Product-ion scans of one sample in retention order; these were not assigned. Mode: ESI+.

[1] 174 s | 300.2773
140.143 94
218.083 58
229.074 46
235.017 49
255.108 47
257.250 90
273.039 50
278.038 44
292.362 48
300.277 999

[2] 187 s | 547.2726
159.080 111
236.991 115
333.081 222
334.092 159
407.073 109
446.144 111
473.202 198
529.268 134
545.286 422
547.272 999

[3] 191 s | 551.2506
217.194 226
235.203 454
236.206 194
251.200 331
251.238 127
310.243 155
533.796 125
548.266 127
549.251 123
551.251 999

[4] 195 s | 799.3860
156.062 155
186.090 163
234.083 110
345.178 210
442.225 106
755.363 245
756.385 181
781.378 135
783.394 130
799.388 999

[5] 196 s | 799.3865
349.123 98
367.259 98
443.244 124
535.242 98
545.917 100
755.354 124
756.376 155
781.381 221
782.383 98
799.391 999

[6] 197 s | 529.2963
151.110 43
163.150 43
199.131 52
243.112 48
282.141 43
365.220 49
374.202 43
422.880 43
527.282 782
529.298 999

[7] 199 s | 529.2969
127.003 45
147.083 45
149.098 52
185.046 47
312.127 46
428.976 47
467.153 53
527.104 48
527.282 679
529.298 999

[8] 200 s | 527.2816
150.960 36
213.076 35
352.127 34
365.230 82
366.247 38
398.239 39
517.258 38
525.182 37
525.277 70
527.282 999

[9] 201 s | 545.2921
201.037 90
301.093 55
331.101 175
373.142 63
387.165 65
443.189 59
471.218 155
472.225 53
543.259 52
545.293 999

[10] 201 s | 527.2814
173.137 28
235.110 31
272.132 29
278.871 29
338.041 34
365.239 29
479.232 27
524.790 27
525.272 45
527.283 999

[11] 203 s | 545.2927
275.071 34
315.106 29
331.099 132
373.146 33
401.176 39
443.188 70
471.219 193
472.229 43
543.208 31
545.294 999

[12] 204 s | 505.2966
182.131 52
223.204 94
251.202 192
252.200 61
257.174 49
325.237 999
326.242 323
343.251 58
344.247 71
487.289 73

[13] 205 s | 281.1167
101.006 69
203.105 999
204.106 125
205.110 46
221.115 54
229.086 47
238.095 142
272.131 58

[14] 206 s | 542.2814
185.043 183
201.041 166
327.252 76
331.100 268
345.123 76
387.164 91
443.188 278
471.220 999
472.222 108
527.284 136

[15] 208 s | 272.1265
131.009 54
131.088 49
203.105 56
215.082 53
219.011 113
231.166 69
251.205 47
254.130 64
263.123 88
272.128 999

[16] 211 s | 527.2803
201.133 35
205.093 33
263.128 31
313.073 32
327.156 31
395.266 35
524.778 32
525.251 39
525.303 43
527.282 999

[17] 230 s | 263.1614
116.003 79
123.117 64
135.123 61
163.150 66
202.040 64
223.047 73
239.054 60
244.934 101
261.136 83
263.162 999

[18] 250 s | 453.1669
140.143 94
173.011 80
215.138 89
217.764 92
237.135 108
352.800 80
418.256 85
453.168 999

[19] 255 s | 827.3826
156.067 102
317.101 89
327.167 92
373.180 138
451.185 109
764.299 89
783.368 165
784.342 95
809.359 119
827.383 999

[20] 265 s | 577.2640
249.003 100
281.026 85
341.056 88
351.254 323
359.176 76
409.059 78
413.705 85
461.864 76
573.159 104
577.267 999

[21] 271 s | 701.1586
226.951 119
290.094 155
563.154 229
565.144 136
593.229 121
607.141 982
608.147 278
609.141 389
665.190 111
701.159 999

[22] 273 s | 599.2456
198.965 21
270.981 51
309.001 22
345.025 22
410.727 23
457.187 28
502.017 22
582.733 25
597.222 28
599.247 999

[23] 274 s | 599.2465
168.956 28
201.031 29
264.957 30
270.987 104
290.021 33
311.255 31
315.184 46
345.024 50
579.236 38
599.247 999

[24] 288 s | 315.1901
119.087 60
147.883 63
185.033 65
208.025 63
230.974 105
236.110 57
253.068 78
271.121 103
313.190 63
315.191 999

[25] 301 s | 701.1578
563.154 145
564.163 138
565.144 139
607.141 272
609.146 128
665.185 428
666.181 102
667.177 175
699.219 100
701.158 999

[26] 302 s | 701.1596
563.152 175
564.150 78
565.151 75
607.140 241
608.144 77
609.137 91
665.184 220
666.183 131
668.179 68
701.162 999

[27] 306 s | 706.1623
564.162 230
565.154 254
607.137 387
609.138 505
665.181 320
667.179 470
702.164 380
703.157 999
704.160 579
706.156 240

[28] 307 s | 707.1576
563.151 230
565.147 204
566.141 171
609.137 599
667.185 393
669.169 181
703.155 670
704.159 808
705.158 999
707.159 186

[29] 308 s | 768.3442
196.056 71
314.133 95
315.140 83
451.186 101
629.135 77
648.334 72
701.169 92
724.338 110
750.327 216
768.346 999

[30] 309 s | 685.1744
184.044 751
201.070 830
213.067 270
357.104 241
396.076 239
623.137 290
624.136 351
681.178 553
682.180 817
683.174 999

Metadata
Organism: Cyanobacteria
Acquired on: maXis
Preparation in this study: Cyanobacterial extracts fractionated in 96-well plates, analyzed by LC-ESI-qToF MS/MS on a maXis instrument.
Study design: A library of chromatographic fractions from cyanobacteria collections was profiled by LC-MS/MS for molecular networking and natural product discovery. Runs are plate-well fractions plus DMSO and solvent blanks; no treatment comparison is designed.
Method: LC-ESI-qToF MS/MS, maXis
Study: Cyanobacteria
